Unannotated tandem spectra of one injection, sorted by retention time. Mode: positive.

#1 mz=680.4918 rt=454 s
173.117/7  254.919/7  285.815/8  327.080/11  383.142/43  439.201/56  441.057/8  467.258/8  495.263/100  496.260/22  497.270/8  551.324/53  552.335/35  553.371/8  555.484/8  601.297/8  607.389/42  608.391/23  663.454/20  664.450/11  678.438/8  678.794/10

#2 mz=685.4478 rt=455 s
229.157/60  259.849/55  291.758/50  344.810/62  370.449/59  383.144/53  439.197/79  441.220/100  496.825/55  519.250/63  520.268/90  537.217/51  582.573/57  619.169/48  627.208/48  628.424/49  654.657/49  656.929/48  663.512/49  670.420/50  678.385/52  680.424/53

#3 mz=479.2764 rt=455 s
160.108/39  178.131/29  198.785/40  210.049/28  215.946/34  227.175/40  238.137/33  251.047/100  253.049/34  261.307/38  274.803/42  307.116/38  308.109/31  313.931/44  335.188/38  358.239/34  393.217/38  394.212/29  428.689/37  435.275/29  476.189/33  477.293/74

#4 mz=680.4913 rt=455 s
133.963/11  143.009/12  185.891/10  327.073/20  383.138/53  384.144/12  417.766/10  439.200/99  440.209/32  445.272/10  495.262/100  496.263/31  497.255/11  551.324/89  552.329/29  607.395/59  608.393/25  609.146/10  609.240/11  627.856/11  663.445/23  677.464/19

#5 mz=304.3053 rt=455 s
91.055/38  109.934/37  148.139/22  150.085/31  157.105/43  178.025/25  198.078/45  200.108/33  204.172/40  212.234/69  213.240/37  220.175/49  230.155/42  231.074/25  241.172/38  244.889/25  250.023/35  286.218/86  287.215/68  288.223/31  289.170/37  302.253/100

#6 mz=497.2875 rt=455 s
124.903/46  139.123/61  151.150/52  161.195/40  167.051/39  192.104/54  217.863/43  219.210/52  227.127/42  267.173/38  290.790/45  301.175/43  306.159/47  336.796/37  344.806/37  350.256/38  413.186/38  441.225/100  442.219/61  450.259/52  453.322/39  495.259/43

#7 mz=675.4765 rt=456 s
108.083/32  184.891/29  187.119/36  200.875/25  251.055/34  270.878/25  272.167/26  307.183/34  327.075/40  344.156/26  369.794/26  439.206/28  495.260/78  504.266/26  551.328/100  607.388/52  609.426/46  611.418/28  626.973/26  669.678/27  671.982/26  673.428/26

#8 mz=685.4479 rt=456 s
188.079/51  215.122/52  329.239/47  346.788/48  347.294/49  385.147/47  414.279/52  417.477/48  426.870/49  441.233/58  451.531/54  468.249/47  496.281/100  497.253/64  499.477/55  507.754/48  554.623/47  575.347/47  575.423/59  647.710/49  675.439/50  683.424/60

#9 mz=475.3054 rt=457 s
115.121/10  159.089/8  184.980/8  217.120/9  222.137/11  226.882/10  232.040/8  235.051/8  251.047/100  252.048/13  256.855/8  256.950/11  306.281/9  307.106/51  307.149/9  309.111/15  317.082/8  343.226/9  363.170/35  367.181/8  371.246/9  473.344/14

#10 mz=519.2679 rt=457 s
172.103/22  207.137/17  229.045/19  251.049/19  251.148/24  252.042/15  282.177/20  308.000/16  308.116/16  315.178/15  349.787/16  403.253/14  415.227/15  433.305/19  438.803/15  450.977/15  479.269/39  503.176/14  503.212/15  516.876/14  517.382/29  519.262/100

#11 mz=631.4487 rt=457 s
107.965/75  117.090/87  129.980/85  134.983/96  163.149/71  186.051/83  272.923/81  288.149/71  300.840/77  311.026/88  320.867/81  328.156/77  348.828/100  355.089/69  362.929/83  376.140/71  521.065/92  571.344/83  594.897/79  609.373/85  611.359/77  628.674/85

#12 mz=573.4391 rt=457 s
133.087/83  181.988/54  191.030/62  191.121/75  198.855/54  234.048/62  269.867/67  277.794/58  278.202/87  329.246/67  337.136/58  344.670/63  344.814/83  346.786/69  394.188/67  498.277/73  499.188/100  503.515/67  558.430/58  570.383/69  570.868/90  571.343/87

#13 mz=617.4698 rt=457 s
129.990/84  158.966/64  163.152/62  180.180/80  217.190/82  236.919/73  271.150/71  311.138/100  337.239/73  341.124/69  369.205/89  382.295/73  387.323/76  401.277/85  440.740/71  471.117/69  476.163/73  478.163/84  506.306/73  533.216/93  534.246/65  564.419/78

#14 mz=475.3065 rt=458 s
93.940/17  123.112/15  169.067/17  175.013/14  184.888/15  184.910/14  198.951/17  233.033/14  241.157/14  251.047/56  252.050/13  270.109/14  307.107/100  325.124/19  345.158/15  345.184/14  363.165/48  364.174/23  382.268/14  462.269/19  472.371/16  473.332/29

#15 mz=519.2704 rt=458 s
133.098/61  154.932/48  155.064/44  184.888/41  251.145/40  257.034/38  263.129/45  267.883/37  297.017/39  318.281/37  330.207/53  353.262/38  376.260/48  385.219/52  415.495/41  437.241/51  447.300/47  450.298/43  503.221/58  513.610/40  516.438/41  517.375/100

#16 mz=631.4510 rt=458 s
128.952/82  147.063/100  184.894/93  226.040/91  226.942/68  227.969/88  240.916/67  255.924/79  299.069/97  300.068/82  390.786/81  558.111/70  585.448/79  592.459/72  601.772/79  603.335/82  604.225/74  612.044/97  625.366/91  628.760/68  629.289/93  629.903/68

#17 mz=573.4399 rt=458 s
100.080/20  115.026/25  123.097/21  129.987/24  134.997/20  162.900/16  163.070/27  201.853/20  205.192/19  207.209/16  210.188/19  213.133/22  295.089/23  320.173/20  397.388/26  458.175/20  506.867/20  528.347/23  533.809/18  555.443/22  570.503/19  573.433/100

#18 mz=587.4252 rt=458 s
95.087/53  97.061/61  161.132/60  176.139/45  184.889/55  199.164/55  227.125/56  251.038/51  263.074/55  309.207/45  318.832/60  321.674/56  324.009/45  325.268/56  488.323/59  519.253/100  520.268/72  529.363/45  543.380/47  545.360/49  574.808/65  581.738/45

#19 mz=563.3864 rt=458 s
132.988/22  146.097/18  157.095/19  158.959/24  175.084/21  232.080/22  244.136/24  263.045/24  280.085/22  281.292/19  295.106/26  331.268/25  369.993/19  428.768/20  487.308/19  504.298/19  525.305/19  526.312/24  560.903/21  561.347/18  561.395/62  563.378/100

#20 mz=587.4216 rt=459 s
132.081/53  166.093/63  179.100/47  213.115/47  221.162/64  226.945/60  227.845/52  243.859/48  250.858/53  253.177/52  264.159/68  284.223/53  301.148/65  312.319/60  465.810/52  478.582/53  507.328/53  519.255/100  532.619/53  545.362/55  554.365/55  585.060/51

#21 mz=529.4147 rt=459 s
55.955/92  100.872/73  153.134/67  155.071/75  161.865/75  163.149/71  178.966/90  180.183/100  225.182/77  242.846/83  250.865/88  262.161/81  266.110/96  270.273/67  304.302/69  315.206/71  342.040/94  342.256/87  357.046/85  359.261/75  519.019/67  526.536/75

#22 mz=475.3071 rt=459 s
68.097/15  114.970/21  118.048/14  143.010/13  189.167/13  191.179/13  247.193/15  251.046/100  252.059/25  265.166/14  271.117/15  283.174/18  307.108/39  342.224/13  354.070/16  363.175/12  375.299/25  380.371/13  412.798/15  434.259/12  473.333/18  473.370/14

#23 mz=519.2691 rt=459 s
127.106/91  138.983/89  149.136/71  157.103/66  162.091/64  184.887/61  185.902/71  241.163/80  251.133/79  288.815/75  299.055/64  305.192/64  325.289/66  392.227/89  405.363/75  443.092/75  444.396/64  481.285/79  512.803/100  515.362/61  517.296/88  517.359/75

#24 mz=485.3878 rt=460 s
146.983/22  147.118/16  175.108/14  187.198/19  195.098/14  209.104/22  244.164/18  256.064/14  266.159/15  294.956/17  314.172/17  335.225/25  418.165/18  428.344/16  447.291/19  455.206/17  465.398/17  468.439/20  473.181/23  483.274/17  483.790/21  485.381/100

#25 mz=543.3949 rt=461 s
105.004/76  145.100/75  162.943/71  163.093/59  180.156/87  184.881/100  199.158/64  205.012/83  250.169/65  250.225/57  256.214/60  265.170/59  276.270/54  277.115/59  314.204/56  343.267/70  360.742/81  434.259/59  487.307/79  505.334/52  540.342/78  541.448/95

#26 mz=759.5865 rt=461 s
94.065/24  156.943/23  243.950/30  244.155/25  266.968/27  320.857/28  398.353/23  399.231/22  421.007/22  424.223/27  435.267/31  443.247/28  458.754/31  473.276/22  509.321/23  549.353/28  604.392/22  647.436/30  677.515/22  757.479/23  758.014/28  759.576/100

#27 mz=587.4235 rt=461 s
158.964/62  165.064/67  180.875/70  184.867/59  184.891/66  225.185/77  227.987/64  247.206/69  250.181/69  380.158/67  398.297/66  417.364/66  437.321/62  457.395/70  471.412/56  519.254/66  520.255/100  533.262/56  556.856/61  559.772/58  585.391/78  585.556/56

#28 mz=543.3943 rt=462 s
109.102/64  115.077/61  122.107/75  172.098/48  184.890/100  200.151/61  209.110/51  269.234/49  292.872/55  300.127/54  317.206/64  325.817/70  430.019/51  465.893/54  466.744/70  474.412/52  483.248/65  483.392/49  486.724/64  523.245/64  528.324/59  540.267/54

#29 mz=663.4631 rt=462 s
179.916/17  251.047/23  252.883/15  307.115/15  320.871/17  327.081/41  378.747/17  383.140/20  439.204/79  440.215/30  495.265/100  496.271/56  497.252/18  550.054/18  551.327/45  552.338/29  607.387/33  639.848/20  648.765/20  660.753/20  661.472/28  663.457/20

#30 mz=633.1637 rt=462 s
122.094/26  149.098/25  184.886/19  201.135/19  226.041/25  252.890/18  266.998/21  273.137/20  299.070/20  342.781/17  352.373/19  356.066/19  399.248/20  411.287/22  431.258/21  434.288/21  516.995/24  554.858/20  556.693/17  609.472/20  631.428/25  633.155/100

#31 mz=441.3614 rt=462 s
129.976/56  130.858/90  173.063/69  184.894/85  189.164/81  196.117/75  200.101/100  217.094/63  218.084/85  220.016/96  248.171/83  249.163/56  269.946/69  270.149/69  303.189/92  342.192/85  352.683/67  353.683/85  368.216/71  395.213/77  413.187/62  439.288/62

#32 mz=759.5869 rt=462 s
100.116/31  129.996/32  133.103/26  165.082/32  175.130/30  177.002/26  185.113/34  186.198/28  223.139/31  330.338/31  342.858/29  391.208/27  415.021/27  423.192/57  487.796/32  532.358/27  555.439/36  648.445/43  756.542/27  757.464/33  757.521/26  759.578/100

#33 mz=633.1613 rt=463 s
175.134/57  176.949/66  253.884/52  269.834/65  279.974/81  286.011/66  287.008/100  299.055/53  302.060/55  344.784/51  357.058/87  410.319/51  450.923/75  487.250/62  499.015/55  539.563/57  576.881/58  595.349/51  618.645/52  629.558/52  631.384/56  631.454/95

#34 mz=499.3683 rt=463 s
135.009/65  158.969/72  166.099/72  184.888/100  195.037/46  198.134/50  214.031/68  222.865/49  304.156/49  313.879/74  325.160/58  331.203/57  340.114/80  340.676/53  354.246/66  369.205/46  385.207/51  458.260/54  459.304/46  496.440/51  497.325/96  497.391/100

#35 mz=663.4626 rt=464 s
103.097/21  184.891/21  286.809/21  327.086/16  346.775/18  372.755/19  383.133/26  384.157/19  413.866/17  439.204/65  495.266/98  496.262/49  496.307/20  551.326/100  552.334/22  552.473/17  606.948/17  640.900/21  661.447/32  661.888/19  661.950/18  663.468/22

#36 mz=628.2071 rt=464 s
60.054/27  165.043/28  182.020/27  184.892/31  207.032/33  219.166/26  225.046/63  265.021/26  265.205/30  269.006/28  281.046/37  297.110/28  299.063/51  340.349/43  355.066/100  356.068/45  357.159/26  359.025/47  415.288/25  497.309/27  625.378/37  626.401/44

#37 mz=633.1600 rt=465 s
90.979/53  145.081/57  146.961/57  158.965/70  203.195/47  215.136/45  226.946/45  243.008/44  244.842/47  267.000/100  294.897/53  297.013/46  334.860/44  348.906/44  409.271/44  577.794/72  587.393/51  587.450/54  592.986/48  596.398/51  601.015/58  631.428/88

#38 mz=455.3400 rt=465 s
109.099/29  121.069/17  130.928/20  135.073/21  174.981/19  250.187/26  269.860/21  300.012/20  307.075/17  315.301/17  344.185/18  345.168/24  368.991/21  392.282/20  431.290/19  435.341/23  436.039/20  452.428/17  453.334/18  453.673/16  453.826/19  455.334/100

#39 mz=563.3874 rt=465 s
89.900/19  123.114/20  133.984/22  137.051/22  148.107/27  158.964/21  169.056/23  170.971/21  185.893/23  188.120/26  208.952/24  234.057/21  278.146/22  280.161/25  313.198/25  323.153/26  343.208/22  402.311/20  427.331/23  560.525/23  561.389/35  563.380/100

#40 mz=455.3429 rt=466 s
153.013/48  155.180/75  166.019/38  184.889/100  246.096/51  263.917/35  288.044/51  304.156/81  306.152/53  311.163/64  314.765/57  373.055/43  380.161/53  406.032/39  412.244/49  413.279/35  415.240/51  429.944/52  436.335/52  438.341/36  443.255/53  453.229/52

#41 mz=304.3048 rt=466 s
48.060/41  91.053/43  91.078/41  122.100/32  142.850/31  170.088/28  174.135/46  177.160/39  212.237/100  213.228/38  215.960/9  218.745/13  234.070/33  241.967/30  245.073/43  245.120/18  263.141/31  277.244/32  289.140/27

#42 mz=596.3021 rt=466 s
151.131/74  158.966/79  161.122/81  184.891/74  194.015/100  195.026/68  202.130/65  211.031/82  213.127/63  225.111/74  226.952/63  235.039/77  252.870/67  298.178/75  313.343/89  443.222/63  461.944/91  545.274/60  571.463/96  579.316/91  594.330/67  594.384/67

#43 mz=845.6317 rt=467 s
117.088/87  186.904/79  189.087/84  221.195/95  236.127/79  265.964/74  279.093/74  280.088/92  302.015/87  379.083/72  449.213/75  516.713/77  530.801/100  562.091/71  623.739/89  635.420/74  641.399/89  673.449/84  744.579/89  785.594/74  793.507/72  836.568/93

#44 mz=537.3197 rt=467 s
132.099/92  136.075/86  152.158/75  183.087/80  185.148/98  237.956/69  246.843/69  247.033/75  282.282/69  283.797/69  318.791/80  321.156/68  329.089/100  332.816/75  333.151/71  359.106/80  401.254/86  442.853/69  469.033/71  498.302/80  533.184/71  535.294/76

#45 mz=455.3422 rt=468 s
176.102/53  182.018/63  190.016/88  194.010/66  198.089/63  210.025/51  215.274/55  230.920/55  300.019/67  302.150/63  321.110/59  321.210/83  327.079/54  344.049/58  359.005/86  364.740/75  368.013/68  377.040/67  404.027/59  406.029/100  411.186/59  455.338/70

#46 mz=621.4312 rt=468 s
109.031/51  133.105/65  167.005/74  226.915/56  242.965/62  300.130/56  340.349/59  400.130/66  405.134/57  409.263/71  432.216/53  479.130/63  492.982/76  497.274/57  516.067/88  549.395/56  618.367/54  618.429/59  618.472/100  618.833/54  619.404/96  619.449/75

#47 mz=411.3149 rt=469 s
121.067/59  132.101/25  133.064/23  138.106/20  144.083/26  147.089/20  149.096/36  177.113/22  183.176/24  198.140/38  227.921/24  250.178/22  254.157/24  263.219/24  269.207/23  294.081/21  299.144/19  301.133/27  319.720/23  352.686/19  409.371/21  411.314/100

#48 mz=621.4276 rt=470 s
95.081/70  184.891/53  227.197/57  264.179/70  282.193/66  303.095/70  311.277/60  317.170/64  401.257/59  466.820/57  494.348/61  510.835/56  511.235/64  538.361/76  555.311/56  566.961/79  618.469/63  618.748/67  619.407/100  619.511/61  619.872/73  619.917/91

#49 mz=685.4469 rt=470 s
117.094/79  158.959/61  175.131/69  244.170/85  266.974/72  283.113/78  300.063/66  324.148/67  385.363/66  394.231/67  413.270/99  419.345/66  463.240/64  547.380/100  554.865/64  601.346/79  611.378/69  615.341/64  631.766/70  635.945/75  655.859/78  662.389/66

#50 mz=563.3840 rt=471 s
121.106/38  140.963/30  197.141/24  226.950/33  227.959/33  249.923/28  250.184/33  273.156/34  293.682/31  302.807/24  308.175/24  311.285/33  331.202/26  355.903/35  367.196/23  391.222/26  405.306/35  414.290/28  487.306/29  560.389/31  561.377/100  561.442/24

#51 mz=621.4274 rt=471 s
101.060/78  165.071/63  178.945/100  184.171/64  184.826/69  251.034/64  259.063/73  268.110/97  340.350/100  367.737/92  369.315/86  377.202/73  442.270/76  450.267/64  498.312/71  524.733/69  574.974/95  580.463/63  618.332/80  618.602/73  619.038/80  619.416/86

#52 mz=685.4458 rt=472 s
117.092/90  123.083/94  175.124/92  184.893/98  243.129/82  266.880/80  284.263/86  327.079/82  342.976/80  347.179/86  351.203/86  516.310/100  545.664/88  548.536/86  603.423/78  611.551/82  613.374/82  622.705/86  663.379/82  682.469/80  682.528/82  683.425/78

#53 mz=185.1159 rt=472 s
98.958/45  126.966/28  130.080/54  141.046/38  142.054/28  144.080/36  152.050/34  155.062/100  156.068/38  157.085/11  169.078/73  170.028/27  170.083/38  171.073/28  185.113/21

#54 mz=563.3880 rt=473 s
137.135/22  150.974/21  188.945/27  190.967/26  201.886/28  213.112/27  239.934/21  261.243/22  272.956/21  287.119/27  311.233/22  311.280/32  344.710/33  441.125/27  487.320/30  523.854/34  527.783/23  538.371/24  560.426/25  560.492/24  561.185/22  561.391/100

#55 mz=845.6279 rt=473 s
84.045/44  135.078/56  172.084/47  193.041/43  217.079/56  219.166/48  251.091/100  261.314/43  279.097/68  279.222/43  280.094/47  297.099/67  299.066/43  355.067/66  455.210/52  645.407/44  673.452/94  674.506/48  716.467/44  755.485/68  785.595/81  843.572/45

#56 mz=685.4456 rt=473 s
101.060/7  120.994/8  136.098/7  155.068/8  162.910/8  220.225/11  246.099/8  324.145/9  341.242/7  456.174/6  536.677/8  580.984/8  601.342/7  603.442/7  608.405/9  627.392/7  633.344/7  682.480/7  682.746/8  683.233/8  683.485/7  685.437/100

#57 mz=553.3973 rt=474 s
107.973/21  115.967/27  155.113/19  184.891/54  227.188/19  247.086/21  298.360/20  313.181/100  313.276/22  314.175/32  315.171/18  316.305/17  330.243/20  359.027/17  399.127/20  481.241/18  497.284/20  550.626/47  551.356/30  551.453/17  551.483/17  551.621/23

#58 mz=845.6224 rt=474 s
189.087/62  207.103/60  223.096/58  251.090/59  261.047/68  279.086/100  280.091/59  299.054/74  323.203/60  338.098/59  357.893/75  431.261/59  498.499/71  501.325/79  506.275/66  672.752/60  675.278/60  675.480/64  684.906/73  744.752/59  807.998/64  843.125/60

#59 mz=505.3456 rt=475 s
129.987/78  131.074/76  133.096/72  141.159/50  148.917/60  158.034/50  162.974/62  168.077/68  171.060/52  183.084/53  184.890/100  277.144/53  297.871/63  299.061/66  313.241/57  390.431/54  484.498/63  484.862/56  489.823/53  502.448/59  503.397/54  503.819/62

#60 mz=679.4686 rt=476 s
93.067/25  121.062/26  146.915/26  155.056/28  159.999/27  186.975/26  200.959/27  219.204/31  403.213/28  440.208/27  441.128/26  448.765/29  464.140/27  478.994/29  495.140/26  601.468/26  607.403/45  611.383/29  677.162/39  677.453/28  677.560/29  679.459/100

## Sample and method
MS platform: maXis
Preparation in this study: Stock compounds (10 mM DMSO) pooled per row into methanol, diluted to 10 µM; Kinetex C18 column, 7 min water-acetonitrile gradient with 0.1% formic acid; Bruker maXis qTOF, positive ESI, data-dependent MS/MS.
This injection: run type: standard; dose: 10 µM; extract: methanol
Project: NIH Pharmacologically Active Library
